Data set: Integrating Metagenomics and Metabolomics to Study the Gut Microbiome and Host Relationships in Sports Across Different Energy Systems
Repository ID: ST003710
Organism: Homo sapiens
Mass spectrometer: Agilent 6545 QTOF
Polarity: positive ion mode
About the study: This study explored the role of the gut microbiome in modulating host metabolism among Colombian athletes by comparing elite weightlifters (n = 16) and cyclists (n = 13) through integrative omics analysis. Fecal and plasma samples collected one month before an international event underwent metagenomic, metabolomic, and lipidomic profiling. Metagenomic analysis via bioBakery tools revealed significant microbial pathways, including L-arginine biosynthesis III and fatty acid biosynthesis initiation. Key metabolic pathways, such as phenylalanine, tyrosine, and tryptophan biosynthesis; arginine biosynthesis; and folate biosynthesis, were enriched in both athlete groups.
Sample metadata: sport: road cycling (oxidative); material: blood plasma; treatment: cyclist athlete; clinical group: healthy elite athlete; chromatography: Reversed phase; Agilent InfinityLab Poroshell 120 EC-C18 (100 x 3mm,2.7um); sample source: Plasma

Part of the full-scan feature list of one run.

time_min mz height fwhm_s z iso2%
9.42 1026.763 1.4e3 10 - -
9.42 1089.496 1.4e3 6 - -
9.44 1015.827 7.6e3 8 - -
9.44 1086.941 7.5e3 10 2 -
9.44 1015.881 7.3e3 9 - -
9.44 1015.943 6.7e3 7 - -
9.44 1015.767 6.3e3 9 - -
9.44 1087.629 6.3e3 7 1 -
9.44 966.557 6.1e3 7 - -
9.44 1078.937 6.1e3 12 2 -
9.44 1023.121 6.1e3 8 - -
9.44 1023.591 5.7e3 7 1 23
9.44 1016.001 5.4e3 8 - -
9.44 1023.062 5.0e3 6 - -
9.44 966.448 4.4e3 7 - -
9.44 1086.876 4.4e3 10 1 61
9.44 1016.061 4.3e3 7 1 -
9.44 416.214 4.2e3 7 1 -
9.44 1086.812 3.7e3 8 1 65
9.44 1079.688 3.6e3 6 1 -
9.44 1087.768 3.3e3 5 - -
9.44 1024.821 2.3e3 6 - -
9.44 1082.743 2.2e3 7 - -
9.44 959.614 2.2e3 8 - -
9.44 1080.499 2.2e3 5 - -
9.44 1082.429 2.1e3 9 - -
9.44 1082.562 2.1e3 6 - -
9.44 1086.754 2.0e3 9 - -
9.44 1078.811 1.9e3 7 1 81
9.44 1082.615 1.9e3 7 - -
9.44 1079.724 1.8e3 8 2 -
9.44 1015.472 1.8e3 8 - -
9.44 1017.166 1.8e3 10 - -
9.44 959.670 1.8e3 14 1 -
9.44 915.643 1.8e3 5 - -
9.44 1089.184 1.6e3 10 - -
9.44 112.100 1.5e3 12 - -
9.44 966.167 1.5e3 6 3 -
9.44 1084.178 1.4e3 8 - -
9.44 1026.707 1.4e3 8 - -
9.44 1025.302 1.2e3 8 - -
9.44 1079.868 1.2e3 5 2 -
9.44 1082.934 1.2e3 17 - -
9.46 268.264 7.8e3 4 - -
9.46 286.275 7.7e3 4 - -
9.46 1015.710 7.3e3 8 - -
9.46 1079.557 5.5e3 11 1 -
9.46 1015.650 5.5e3 8 - -
9.46 1015.531 4.7e3 8 - -
9.46 1079.630 4.5e3 11 1 -
9.46 1023.707 4.5e3 6 - -
9.46 1016.121 3.5e3 7 - -
9.46 1082.500 3.2e3 6 - -
9.46 959.502 3.1e3 7 - -
9.46 1090.685 3.1e3 6 - -
9.46 1023.007 2.8e3 8 - -
9.46 1087.752 2.5e3 7 2 -
9.46 1090.429 2.5e3 6 - -
9.46 1071.310 2.1e3 13 - -
9.46 1023.767 2.0e3 9 1 -
9.46 1071.433 1.8e3 14 - -
9.46 1071.366 1.7e3 9 - -
9.46 1016.170 1.6e3 13 - -
9.46 288.156 1.5e3 7 - -
9.46 1080.429 1.4e3 8 2 -
9.46 1082.299 1.4e3 8 3 -
9.46 1089.066 1.3e3 10 2 -
9.46 909.006 1.3e3 5 - -
9.46 1015.411 1.2e3 10 - -
9.46 1085.965 1.2e3 16 - -
9.46 1086.065 1.2e3 10 - -
9.46 1082.383 1.2e3 7 - -
9.47 1015.591 4.5e3 6 - -
9.47 959.445 3.8e3 9 - -
9.47 1071.118 3.4e3 6 - -
9.47 1071.061 2.5e3 8 - -
9.47 959.227 2.5e3 11 3 -
9.47 959.389 2.5e3 10 - -
9.47 966.785 2.1e3 12 - -
9.47 1008.408 2.1e3 6 - -
9.47 1019.000 1.9e3 10 - -
9.47 1024.541 1.9e3 12 - -
9.47 966.287 1.7e3 8 3 -
9.47 1026.474 1.7e3 10 - -
9.47 1089.989 1.6e3 8 - -
9.47 1008.348 1.6e3 8 - -
9.47 1026.408 1.5e3 8 - -
9.47 1019.231 1.5e3 7 - -
9.47 1082.818 1.5e3 10 - -
9.47 1071.685 1.3e3 6 - -
9.47 1072.942 1.3e3 12 - -
9.49 1023.296 7.9e3 13 - -
9.49 1078.874 4.1e3 9 - -
9.49 1071.249 2.7e3 11 - -
9.49 1071.182 2.6e3 12 - -
9.49 1008.471 1.9e3 7 - -
9.49 1080.750 1.8e3 9 - -
9.49 1085.804 1.7e3 16 - -
9.49 1008.290 1.5e3 9 - -
9.49 1080.314 1.5e3 10 - -
9.49 1071.627 1.5e3 8 1 -
9.49 1072.808 1.5e3 7 - -
9.49 1086.175 1.3e3 12 - -
9.51 1017.231 1.9e3 7 - -
9.51 1071.491 1.8e3 5 - -
9.51 1080.802 1.8e3 9 - -
9.51 1008.238 1.6e3 11 - -
9.51 1070.929 1.5e3 11 - -
9.51 1026.590 1.4e3 13 - -
9.51 1016.278 1.3e3 8 - -
9.51 1082.858 1.3e3 11 - -
9.51 959.775 1.3e3 11 - -
9.51 758.612 1.2e3 9 - -
9.51 1082.652 1.2e3 8 - -
9.52 1071.377 2.6e3 11 - -
9.52 1072.749 1.9e3 5 - -
9.52 1087.831 1.8e3 8 - -
9.52 1082.488 1.4e3 11 - -
9.54 214.254 2.5e3 5 - -
9.57 316.285 3.4e3 5 - -
9.57 121.029 1.3e3 10 - -
9.59 277.253 1.9e3 16 - -
9.59 122.054 1.4e3 10 - -
9.59 415.321 1.3e3 7 - -
9.60 1079.065 3.5e3 10 - -
9.62 272.259 2.3e3 4 - -
9.62 1079.748 1.5e3 6 - -
9.62 1073.006 1.3e3 6 - -
9.64 105.034 4.8e3 5 - -
9.64 1082.688 1.4e3 9 - -
9.65 107.086 1.2e3 11 - -
9.67 368.280 3.4e3 5 - -
9.67 270.280 1.6e3 4 - -
9.69 370.296 5.1e3 4 1 -
9.69 583.255 3.8e3 7 1 -
9.69 582.248 3.7e3 7 - -
9.69 1087.371 3.1e3 9 - -
9.70 72.946 1.9e3 62 - -
9.72 209.154 1.4e3 8 - -
9.72 295.227 1.2e3 12 - -
9.74 1023.472 1.2e3 6 - -
9.75 228.269 2.5e3 6 - -
9.77 165.055 1.4e3 20 - -
9.79 623.344 2.8e3 4 1 -
9.79 1086.994 1.4e3 12 - -
9.80 394.295 5.9e3 4 1 -
9.82 112.100 1.2e3 9 - -
9.85 235.133 1.8e3 6 - -
9.85 585.271 1.8e3 4 - -
9.85 1087.380 1.7e3 22 - -
9.85 257.115 1.5e3 6 - -
9.87 329.316 3.3e3 4 - -
9.87 1079.298 1.7e3 9 - -
9.87 1079.446 1.4e3 27 - -
9.92 492.309 1.5e3 4 - -
9.92 277.253 1.4e3 18 - -
9.92 1015.704 1.2e3 8 - -
9.93 194.118 4.5e3 87 - -
9.93 394.296 3.0e3 5 - -
9.93 393.308 2.0e3 4 - -
9.93 1079.070 1.6e3 12 - -
9.95 129.055 7.8e3 5 - -
9.95 851.397 7.3e3 3 1 -
9.95 295.118 6.4e3 5 1 -
9.95 147.065 6.3e3 4 - -
9.95 105.070 5.6e3 5 - -
9.95 460.270 4.1e3 5 1 -
9.95 263.127 4.1e3 4 - -
9.95 111.044 4.0e3 5 - -
9.95 69.034 2.8e3 4 - -
9.95 120.110 1.7e3 4 - -
9.95 134.068 1.4e3 6 - -
9.95 214.254 1.4e3 10 - -
9.95 109.065 1.3e3 6 - -
9.95 133.101 1.2e3 11 - -
9.97 103.054 6.8e3 4 - -
9.97 133.065 5.6e3 5 - -
9.97 397.202 4.6e3 5 - -
9.97 77.039 4.1e3 6 - -
9.97 117.070 3.7e3 6 - -
9.97 446.254 3.7e3 5 - -
9.97 867.370 3.3e3 4 - -
9.97 91.055 2.5e3 5 - -
9.97 115.054 1.8e3 6 - -
9.97 966.623 1.5e3 8 - -
9.97 1086.998 1.4e3 13 - -
9.98 159.117 1.5e3 4 - -
9.98 145.102 1.4e3 6 - -
9.98 122.054 1.4e3 76 - -
10.00 149.060 6.1e3 7 - -
10.00 177.128 6.1e3 6 1 -
10.00 273.111 2.7e3 6 - -
10.00 195.065 2.1e3 6 - -
10.00 1023.368 1.2e3 14 - -
10.03 438.299 1.5e3 7 - -
10.03 121.039 1.2e3 7 - -
10.05 167.070 6.8e3 4 - -
10.05 121.029 5.9e3 5 - -
10.05 95.049 2.5e3 3 - -
10.05 139.039 2.2e3 5 - -
